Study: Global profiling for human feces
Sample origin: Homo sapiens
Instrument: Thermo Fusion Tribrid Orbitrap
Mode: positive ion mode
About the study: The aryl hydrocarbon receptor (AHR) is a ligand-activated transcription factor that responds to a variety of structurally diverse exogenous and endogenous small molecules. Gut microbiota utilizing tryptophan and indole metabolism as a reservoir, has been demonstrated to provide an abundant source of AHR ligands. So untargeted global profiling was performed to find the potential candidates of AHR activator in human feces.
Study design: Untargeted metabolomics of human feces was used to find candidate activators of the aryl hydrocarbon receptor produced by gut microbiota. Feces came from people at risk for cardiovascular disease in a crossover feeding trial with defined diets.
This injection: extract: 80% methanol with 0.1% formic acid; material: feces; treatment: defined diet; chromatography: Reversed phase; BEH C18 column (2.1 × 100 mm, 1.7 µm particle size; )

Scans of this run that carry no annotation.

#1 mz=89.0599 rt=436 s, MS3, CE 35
63.5984/813; 69.3101/755; 69.3807/659; 69.6294/612; 72.0248/682; 73.7435/748; 74.5991/624; 76.0461/681; 81.2685/737; 85.5354/999; 86.3267/765

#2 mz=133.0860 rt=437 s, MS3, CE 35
89.0602/999; 92.4340/685; 128.5441/659

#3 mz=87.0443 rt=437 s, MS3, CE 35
56.1500/999; 78.0730/970

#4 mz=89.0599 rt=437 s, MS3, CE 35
69.4925/999

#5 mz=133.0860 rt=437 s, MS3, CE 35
65.1878/999; 123.6107/847

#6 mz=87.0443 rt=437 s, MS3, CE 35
63.9756/999; 65.0245/996

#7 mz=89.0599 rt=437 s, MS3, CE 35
58.4914/999; 61.5752/953; 66.5424/807; 68.6128/925; 74.7281/800; 74.7577/996; 77.2066/825; 80.3022/849; 82.2527/928; 84.2819/783; 85.4044/761

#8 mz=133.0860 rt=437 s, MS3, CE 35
88.5369/984; 91.8531/999

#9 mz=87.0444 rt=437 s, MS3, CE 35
52.6135/970; 52.7965/982; 52.9520/795; 54.6881/885; 56.5638/825; 56.6793/953; 60.0765/975; 62.6228/988; 63.2794/884; 67.3270/944; 68.1247/836; 69.1200/960; 69.4473/884; 70.0712/942; 72.0236/884; 75.4415/999; 81.8938/935; 83.8042/828

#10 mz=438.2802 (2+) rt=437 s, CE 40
57.0337/68; 73.0287/48; 87.0443/123; 89.0600/999; 101.0599/96; 133.0861/402; 145.0859/65; 177.1122/64

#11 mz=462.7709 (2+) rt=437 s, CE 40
58.8475/48; 65.5643/45; 87.0445/98; 89.0600/999; 101.0600/73; 106.8317/41; 111.6262/41; 133.0864/337; 212.9274/43; 248.0887/48; 316.1646/50; 343.5610/53; 646.8619/47

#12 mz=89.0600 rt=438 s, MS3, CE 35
62.7447/858; 65.8826/999; 67.6386/803; 69.8978/825; 71.7240/678; 74.0823/727; 76.9784/817; 77.3457/719; 80.1320/780; 80.7710/791; 80.9846/802; 83.4593/752; 84.6677/756; 85.2053/834; 85.8067/875; 86.4734/731; 87.0139/809

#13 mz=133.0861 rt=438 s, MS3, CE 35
59.5963/840; 60.9074/954; 62.9285/820; 64.1109/840; 67.3243/899; 68.4778/848; 69.4262/871; 70.6829/868; 77.6029/827; 78.0285/931; 85.9204/905; 90.2466/832; 105.4519/999; 106.8630/947; 108.2254/894; 110.6117/918; 117.7737/821; 119.6559/863; 120.2440/868; 120.9255/913; 122.1672/925; 126.0800/819; 128.8406/938

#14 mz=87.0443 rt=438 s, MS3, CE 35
54.0031/898; 68.2150/875; 75.0519/999

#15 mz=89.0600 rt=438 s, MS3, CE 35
70.6014/963; 79.9903/999

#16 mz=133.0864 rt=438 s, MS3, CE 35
50.8762/772; 55.9127/806; 58.0224/999; 66.2726/775; 66.6218/753; 69.6491/800; 69.7874/901; 72.0147/769; 84.7793/875; 87.2731/940; 90.2135/767; 92.0639/954; 99.8384/771; 99.8854/844; 101.0142/748; 101.3184/787; 104.5335/850; 105.9867/746; 112.0030/904; 112.5742/825; 117.6458/768; 121.5427/831; 124.5738/786; 130.7685/777

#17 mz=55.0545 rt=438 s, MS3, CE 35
53.2196/999

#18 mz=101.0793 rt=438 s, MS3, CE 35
51.5198/524; 51.9542/500; 52.4914/532; 53.8657/530; 62.6694/568; 63.2763/535; 63.9695/607; 64.5873/590; 65.6466/686; 65.6550/535; 69.6592/554; 70.2393/600; 73.9922/545; 78.9892/513; 81.6824/533; 81.9622/545; 84.0046/590; 89.9097/641; 91.5566/514; 91.8663/569; 91.9832/575; 95.2796/533; 97.3314/531; 98.4830/685; 99.5770/616; 101.0789/999

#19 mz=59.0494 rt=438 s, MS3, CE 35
53.3797/999

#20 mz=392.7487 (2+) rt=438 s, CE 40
58.0416/69; 73.0287/420; 80.0547/79; 87.0443/136; 89.0599/999; 102.0677/62; 133.0861/363; 177.1123/65

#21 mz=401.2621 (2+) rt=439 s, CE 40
58.0416/86; 73.0287/371; 80.0547/67; 87.0443/131; 89.0600/999; 102.0677/71; 133.0861/351; 177.1121/91

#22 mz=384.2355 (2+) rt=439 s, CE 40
58.0416/112; 73.0287/544; 80.0547/92; 87.0443/130; 89.0599/999; 102.0678/70; 133.0861/327; 177.1121/53

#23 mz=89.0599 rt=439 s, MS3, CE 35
64.0831/927; 68.4022/840; 70.7872/895; 71.4234/881; 81.9602/811; 81.9936/927; 84.4579/999; 85.7436/894

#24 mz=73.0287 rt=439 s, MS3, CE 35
58.5751/101; 64.5861/106; 65.1820/98; 70.9660/110; 73.0288/999

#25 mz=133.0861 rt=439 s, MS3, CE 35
80.0566/999; 81.4516/980

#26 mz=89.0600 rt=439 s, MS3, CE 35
82.3765/999

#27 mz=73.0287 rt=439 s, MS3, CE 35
56.0594/135; 58.7507/110; 60.6562/110; 63.8330/115; 66.3599/99; 73.0284/999

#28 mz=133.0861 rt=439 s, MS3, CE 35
89.0602/999; 131.1785/748

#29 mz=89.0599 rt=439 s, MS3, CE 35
67.1701/994; 80.9191/999

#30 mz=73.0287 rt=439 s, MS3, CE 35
72.6644/345; 73.0291/999

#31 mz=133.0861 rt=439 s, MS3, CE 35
56.1881/861; 63.3250/822; 76.9116/882; 76.9763/953; 80.2052/999; 82.3632/837; 85.6047/925; 87.1561/994; 88.1793/858; 90.9206/749; 91.3412/857; 92.0592/839; 92.5262/865; 93.9436/888; 94.4408/822; 94.8185/943; 95.9340/727; 97.7832/974; 100.9508/814; 105.0491/914; 105.6382/850; 106.3317/858; 115.4749/911; 117.7680/829

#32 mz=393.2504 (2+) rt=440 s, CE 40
58.0416/83; 73.0287/423; 80.0548/74; 87.0443/133; 89.0599/999; 90.0632/52; 102.0678/59; 133.0861/327; 177.1125/58

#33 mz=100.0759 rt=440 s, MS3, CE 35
55.0546/135; 56.0496/521; 79.6725/80; 82.0663/76; 100.0758/999

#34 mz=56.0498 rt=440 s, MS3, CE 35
51.0559/191; 51.3146/221; 52.0828/251; 53.1072/237; 53.1441/260; 53.2767/218; 53.3578/192; 56.0500/999

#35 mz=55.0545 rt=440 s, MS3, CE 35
50.6920/999

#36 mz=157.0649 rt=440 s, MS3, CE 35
127.0540/29; 128.0621/335; 129.0701/170; 131.0495/99; 145.0651/59; 155.0607/29; 157.0648/999

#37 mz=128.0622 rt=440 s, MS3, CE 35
77.0390/37; 78.0473/12; 95.0494/37; 102.0466/29; 105.0448/7; 126.0474/21; 128.0621/999

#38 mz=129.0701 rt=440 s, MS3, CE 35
51.0230/48; 78.0470/64; 102.0467/132; 127.0535/196; 129.0699/999

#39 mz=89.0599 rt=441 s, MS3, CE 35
64.0528/952; 67.3220/927; 68.1107/994; 68.3535/948; 70.5111/864; 75.5221/955; 78.6526/999; 81.7122/874; 81.9814/868; 83.9160/819; 84.4063/819; 85.9052/848; 87.3230/869

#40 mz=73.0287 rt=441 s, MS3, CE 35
55.4525/286; 55.8615/235; 62.9156/240; 63.6901/243; 63.7216/266; 63.7527/262; 67.1977/308; 67.9851/245; 68.5868/278; 71.4120/231; 73.0288/999

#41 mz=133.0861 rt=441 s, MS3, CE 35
57.0048/720; 59.4739/734; 60.2205/948; 63.1945/848; 63.9053/696; 67.7632/809; 74.2259/791; 74.2969/825; 75.0088/682; 77.0666/846; 79.3326/744; 80.7318/864; 82.6379/767; 86.2114/999; 88.0262/725; 90.9199/817; 94.8162/923; 98.8539/829; 100.3351/967; 106.1218/850; 107.9469/877; 111.1102/908; 111.1273/806; 114.5945/949; 115.3521/879; 123.5875/900; 125.6071/842

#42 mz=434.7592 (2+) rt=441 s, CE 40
69.0338/406; 73.0287/117; 83.0494/133; 87.0443/402; 89.0599/999; 99.0443/238; 111.0442/94; 133.0861/301; 155.0705/56; 177.1119/42

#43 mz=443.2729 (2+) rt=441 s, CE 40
69.0338/350; 73.0287/108; 83.0494/102; 87.0443/369; 89.0599/999; 99.0443/203; 111.0442/83; 133.0861/348; 155.0704/48; 177.1121/53

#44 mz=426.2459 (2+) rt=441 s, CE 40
69.0337/457; 73.0286/135; 83.0494/138; 87.0443/431; 89.0599/999; 99.0443/245; 111.0442/104; 133.0861/287; 155.0703/50

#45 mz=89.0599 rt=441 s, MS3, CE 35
66.3376/740; 68.6408/673; 72.3327/764; 74.5663/999; 80.3531/819; 81.3634/765; 81.7044/766; 81.7262/798; 86.1643/735; 86.4544/987; 86.9178/792

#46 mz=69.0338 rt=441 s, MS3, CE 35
54.0025/106; 69.0338/999

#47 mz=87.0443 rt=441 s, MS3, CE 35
65.0120/999; 81.6394/953

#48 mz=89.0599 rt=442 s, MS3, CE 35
70.2943/874; 71.1541/999; 75.9593/728; 77.3918/747; 80.3251/720; 80.4750/743; 80.6178/682; 83.0030/705; 83.7051/690

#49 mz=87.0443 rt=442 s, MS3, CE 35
50.5027/730; 50.6207/780; 51.5648/816; 52.0721/934; 52.3569/823; 57.1862/675; 61.8746/732; 62.3372/825; 64.3818/808; 64.5950/724; 66.0638/877; 66.5115/838; 75.4459/819; 76.8643/741; 76.9615/999; 78.4442/852; 82.1198/771; 85.4468/868

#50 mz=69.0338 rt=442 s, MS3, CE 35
55.5183/230; 69.0337/999

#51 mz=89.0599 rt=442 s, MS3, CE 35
60.6980/917; 62.5973/999; 65.0923/891; 66.8737/884; 68.3697/848; 69.8109/758; 72.4831/840; 83.1455/862; 83.2875/762; 85.4583/920; 85.4811/769
